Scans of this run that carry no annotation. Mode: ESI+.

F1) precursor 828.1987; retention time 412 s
120.080;100
129.102;94
136.074;27
187.072;24
201.123;22
216.096;32
227.102;22
716.441;49
823.509;22
823.998;22

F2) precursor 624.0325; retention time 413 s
331.952;2
393.970;3
415.970;2
455.986;3
475.992;3
477.988;6
540.005;13
558.017;5
622.028;100
624.032;3

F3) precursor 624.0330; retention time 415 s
393.970;3
455.988;3
475.993;3
477.988;5
540.004;14
558.017;4
622.029;100
624.032;3

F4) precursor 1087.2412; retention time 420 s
120.080;100
129.102;67
228.133;47
259.109;37
716.444;49
716.938;38
772.976;61
824.003;43
824.502;45
997.556;38

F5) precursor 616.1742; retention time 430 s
498.145;5
499.152;3
544.151;2
555.172;3
557.164;41
558.165;20
559.171;5
560.169;2
614.177;8
616.175;100

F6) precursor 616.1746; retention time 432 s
498.146;3
499.155;2
543.148;1
555.162;4
556.172;2
557.162;53
558.164;22
559.166;4
614.177;7
616.175;100

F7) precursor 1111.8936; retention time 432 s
129.102;48
136.075;46
227.103;46
229.082;48
231.097;42
244.091;100
246.107;57
357.140;90
357.176;38
470.220;53

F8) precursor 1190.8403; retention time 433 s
114.054;26
120.079;36
191.103;30
244.091;100
246.108;57
302.099;30
357.140;49
357.176;28
470.219;61
571.263;26

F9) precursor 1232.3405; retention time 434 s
129.102;32
358.185;26
571.177;23
597.161;32
615.168;79
616.162;100
617.182;35
656.332;25
848.874;23
1232.331;65

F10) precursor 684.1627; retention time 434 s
110.072;22
129.100;23
153.106;22
521.138;39
522.139;25
594.171;27
596.200;25
622.024;100
638.151;25
656.162;48

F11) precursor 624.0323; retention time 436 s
393.970;3
413.978;2
455.987;3
475.992;3
477.988;7
540.006;12
558.015;5
622.028;100
624.035;2

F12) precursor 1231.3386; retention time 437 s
120.079;22
136.075;17
244.094;15
324.123;18
571.174;32
615.169;100
616.177;43
932.875;16
1204.166;15
1229.359;21

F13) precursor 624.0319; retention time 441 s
393.971;3
413.976;2
455.987;2
475.991;3
477.988;5
540.005;13
558.016;5
622.028;100
624.032;2

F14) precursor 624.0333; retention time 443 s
393.969;5
413.976;3
415.971;2
455.988;3
475.991;3
477.990;5
540.005;13
558.016;5
622.029;100
624.030;3

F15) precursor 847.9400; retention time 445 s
120.081;45
121.081;32
129.101;100
130.067;43
132.079;31
136.074;75
159.090;64
240.134;29
350.216;34
440.184;31

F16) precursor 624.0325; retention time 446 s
393.968;3
413.976;2
415.971;3
455.986;3
475.992;3
477.988;5
540.005;15
558.015;4
622.028;100
624.033;2

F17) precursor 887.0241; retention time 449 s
102.053;42
120.080;62
129.100;100
130.066;40
136.073;69
197.128;35
213.082;32
225.123;30
312.161;34
356.229;30

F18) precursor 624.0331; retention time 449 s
393.970;3
413.977;3
415.971;2
455.988;3
475.991;3
477.988;5
540.006;15
558.016;4
622.029;100
624.032;3

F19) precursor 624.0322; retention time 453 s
393.970;4
415.971;2
455.986;3
475.993;3
477.988;6
540.006;14
558.016;3
622.029;100
624.032;3

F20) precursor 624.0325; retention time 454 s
331.954;2
393.970;2
413.976;3
455.989;3
475.991;3
477.990;5
540.005;13
558.016;5
622.029;100
624.031;2

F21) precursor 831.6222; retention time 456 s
110.068;66
120.078;91
129.103;100
159.075;56
159.091;49
199.180;40
216.102;58
240.134;38
288.136;41
330.168;36

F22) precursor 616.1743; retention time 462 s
289.948;2
498.145;5
499.147;3
544.162;3
555.186;4
557.163;39
558.167;15
559.171;3
614.173;9
616.176;100

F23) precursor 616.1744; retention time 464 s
498.145;7
499.157;4
539.997;2
555.157;3
557.163;42
558.165;21
601.172;2
602.153;3
614.179;8
616.172;100

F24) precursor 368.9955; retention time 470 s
119.978;45
169.023;46
237.831;50
268.265;72
271.999;51
288.985;47
308.979;49
321.203;45
321.917;49
355.951;100

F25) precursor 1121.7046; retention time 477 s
120.082;59
136.076;54
204.135;100
211.143;42
217.062;39
284.195;44
315.130;90
326.169;87
794.392;53
907.486;62

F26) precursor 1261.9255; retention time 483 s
183.150;44
204.132;60
278.115;42
314.118;54
326.169;100
454.229;90
631.341;63
741.320;41
794.396;73
1091.596;46

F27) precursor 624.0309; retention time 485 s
393.971;4
413.973;3
415.970;3
475.993;3
477.989;5
540.005;13
541.008;3
558.016;5
622.029;100
624.029;2

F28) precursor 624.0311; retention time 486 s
393.971;3
415.972;2
455.987;4
475.994;3
477.989;6
540.006;13
541.008;2
558.016;4
622.029;100
624.033;2

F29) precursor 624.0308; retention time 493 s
393.971;2
413.978;2
415.971;3
455.987;2
475.992;3
477.989;5
540.004;12
558.015;4
622.028;100
624.033;3

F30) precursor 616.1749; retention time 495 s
283.213;9
330.880;8
462.246;8
475.999;9
498.143;13
557.161;56
558.160;28
567.367;9
614.168;8
616.176;100

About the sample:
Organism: Homo sapiens
Acquired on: maXis
Preparation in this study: 2013 protocol into aqueous and organic fractions; UPLC-QTOF MS on a maXis instrument.
Method: aqueous extract, maXis
Material: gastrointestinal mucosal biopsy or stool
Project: Human dataset
